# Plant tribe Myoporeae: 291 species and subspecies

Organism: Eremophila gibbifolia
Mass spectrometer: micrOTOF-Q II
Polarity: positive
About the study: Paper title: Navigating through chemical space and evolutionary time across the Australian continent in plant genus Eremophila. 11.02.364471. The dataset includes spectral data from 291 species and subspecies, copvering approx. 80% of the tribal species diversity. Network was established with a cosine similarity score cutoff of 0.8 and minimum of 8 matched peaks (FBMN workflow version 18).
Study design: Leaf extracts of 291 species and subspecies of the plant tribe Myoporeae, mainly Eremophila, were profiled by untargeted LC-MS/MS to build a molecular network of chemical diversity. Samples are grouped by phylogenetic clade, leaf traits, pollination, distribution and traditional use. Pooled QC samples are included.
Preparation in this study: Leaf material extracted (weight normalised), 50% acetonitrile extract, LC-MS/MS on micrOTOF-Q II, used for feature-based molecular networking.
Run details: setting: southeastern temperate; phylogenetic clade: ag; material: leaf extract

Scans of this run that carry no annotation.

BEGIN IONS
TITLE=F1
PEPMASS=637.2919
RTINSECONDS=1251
393.075 58
416.940 63
525.176 128
526.180 53
581.242 999
582.255 363
583.240 111
584.291 72
END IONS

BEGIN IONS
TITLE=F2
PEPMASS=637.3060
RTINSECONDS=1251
163.005 36
393.086 36
411.073 35
525.186 118
581.240 511
581.581 33
582.247 212
583.262 49
637.304 999
END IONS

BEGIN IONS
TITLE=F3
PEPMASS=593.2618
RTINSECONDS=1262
533.248 349
591.248 999
END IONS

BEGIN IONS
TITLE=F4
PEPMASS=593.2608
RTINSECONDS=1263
448.480 491
591.264 999
END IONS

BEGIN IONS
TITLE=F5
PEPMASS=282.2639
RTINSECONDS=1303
69.069 436
71.083 433
74.058 222
83.086 818
84.085 214
85.099 301
88.075 999
95.084 301
97.063 316
97.100 382
100.076 237
102.093 357
111.116 229
135.115 201
END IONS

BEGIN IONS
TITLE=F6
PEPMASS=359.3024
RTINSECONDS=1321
67.054 183
69.068 171
71.085 963
81.069 361
83.086 244
85.100 999
95.085 863
97.101 511
99.116 157
109.101 415
111.116 170
123.116 204
267.266 279
341.302 143
END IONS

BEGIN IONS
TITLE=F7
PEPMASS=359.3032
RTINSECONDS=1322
67.055 179
69.069 208
71.085 999
81.069 393
83.086 293
85.100 749
95.085 847
97.101 429
99.116 247
109.101 453
111.117 224
123.117 200
267.264 136
341.311 180
END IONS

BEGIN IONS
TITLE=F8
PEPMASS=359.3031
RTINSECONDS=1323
69.070 170
71.085 999
81.069 483
83.085 450
85.101 709
95.086 698
97.102 400
99.116 181
109.101 464
111.114 153
123.113 185
137.132 159
267.264 193
341.300 166
END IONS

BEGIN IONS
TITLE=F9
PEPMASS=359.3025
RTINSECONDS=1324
67.054 222
69.068 207
71.085 999
81.069 387
83.085 643
85.101 968
95.086 662
97.101 270
99.117 135
109.102 577
111.115 268
123.117 170
267.270 262
341.306 258
END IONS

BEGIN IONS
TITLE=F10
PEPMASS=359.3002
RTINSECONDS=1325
67.053 135
69.068 254
71.086 999
81.069 453
83.084 406
85.100 812
95.086 713
97.100 326
109.100 545
111.117 269
123.115 320
137.129 163
267.267 247
341.300 195
END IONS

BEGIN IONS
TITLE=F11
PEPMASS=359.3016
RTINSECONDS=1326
67.052 296
69.070 110
71.084 999
81.070 443
83.086 203
85.100 906
95.086 755
97.103 225
99.117 232
109.101 465
111.117 229
137.133 179
267.271 106
341.303 134
END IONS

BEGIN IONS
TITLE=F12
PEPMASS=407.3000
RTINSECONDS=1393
91.051 63
93.068 117
107.084 257
119.084 48
121.063 67
133.099 105
135.115 172
137.081 50
155.126 56
161.095 204
179.105 999
180.114 135
197.128 76
END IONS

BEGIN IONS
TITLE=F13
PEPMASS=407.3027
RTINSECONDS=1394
91.053 42
93.070 76
107.084 131
108.086 43
123.116 42
133.102 180
135.119 137
136.123 51
151.123 66
161.094 264
162.099 85
179.107 999
180.107 103
248.265 41
END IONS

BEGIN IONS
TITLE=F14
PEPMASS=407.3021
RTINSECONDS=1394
93.071 91
95.071 35
107.084 137
108.087 71
109.100 33
121.065 55
133.098 142
135.114 95
161.095 290
179.106 999
179.191 35
180.114 149
197.118 60
198.118 35
END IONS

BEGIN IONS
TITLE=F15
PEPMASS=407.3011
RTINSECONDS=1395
93.068 93
105.071 70
107.086 134
121.064 114
123.051 43
133.101 282
135.120 76
151.110 50
161.098 314
179.108 999
180.109 108
197.129 55
END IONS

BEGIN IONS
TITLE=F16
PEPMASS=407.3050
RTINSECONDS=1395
93.071 57
107.085 114
109.103 39
121.075 105
125.065 39
133.101 188
135.115 174
161.094 174
162.087 39
179.105 999
180.108 177
197.116 45
199.124 37
229.216 48
END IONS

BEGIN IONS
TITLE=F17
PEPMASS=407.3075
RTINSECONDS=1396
93.068 55
103.066 44
107.087 141
121.063 78
125.060 47
133.103 224
135.119 112
161.096 279
179.106 999
180.109 173
197.114 70
END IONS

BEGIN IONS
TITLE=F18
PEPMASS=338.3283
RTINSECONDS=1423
69.071 403
71.084 551
81.069 216
83.085 999
95.084 443
97.064 268
97.101 916
100.073 593
109.103 275
111.080 374
111.116 305
114.091 375
128.106 250
135.115 335
END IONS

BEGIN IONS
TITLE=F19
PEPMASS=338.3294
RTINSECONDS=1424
69.070 604
71.084 401
81.069 386
83.085 733
85.100 519
95.086 424
97.101 999
100.076 409
107.085 305
111.080 274
111.115 339
114.090 441
121.100 260
135.115 266
END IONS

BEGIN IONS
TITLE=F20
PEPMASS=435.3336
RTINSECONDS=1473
93.069 76
107.084 122
121.070 54
133.098 95
135.115 183
152.114 47
161.096 265
179.105 999
180.109 131
197.118 46
373.218 46
376.257 62
377.327 44
END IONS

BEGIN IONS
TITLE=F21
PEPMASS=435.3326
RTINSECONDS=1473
91.040 43
93.069 107
107.085 63
121.066 61
133.099 166
135.120 128
161.097 195
179.108 999
180.111 87
197.120 93
394.251 44
END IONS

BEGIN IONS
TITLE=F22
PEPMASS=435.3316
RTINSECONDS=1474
93.067 51
107.084 127
121.063 66
133.101 95
135.117 77
136.122 35
161.095 176
162.103 41
179.105 999
180.109 85
181.107 45
197.116 73
END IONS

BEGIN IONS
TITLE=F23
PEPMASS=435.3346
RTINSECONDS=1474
93.069 45
107.086 99
121.066 66
133.103 102
135.115 89
136.122 30
161.097 156
162.094 66
179.105 999
180.114 86
257.253 30
END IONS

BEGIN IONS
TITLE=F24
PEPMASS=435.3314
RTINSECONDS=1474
93.071 102
107.086 128
121.065 53
133.104 124
134.107 32
135.119 80
138.110 32
151.111 33
161.096 232
162.100 32
179.106 999
180.108 83
END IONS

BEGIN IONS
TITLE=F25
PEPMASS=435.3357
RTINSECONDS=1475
93.070 72
107.088 188
121.067 65
133.101 135
134.101 50
135.115 187
137.085 73
161.094 249
179.107 999
180.105 70
197.117 42
END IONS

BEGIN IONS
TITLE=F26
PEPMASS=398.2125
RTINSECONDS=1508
398.239 999
398.339 101
END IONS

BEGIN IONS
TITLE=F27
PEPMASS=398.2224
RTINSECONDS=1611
397.565 30
398.237 999
398.430 44
END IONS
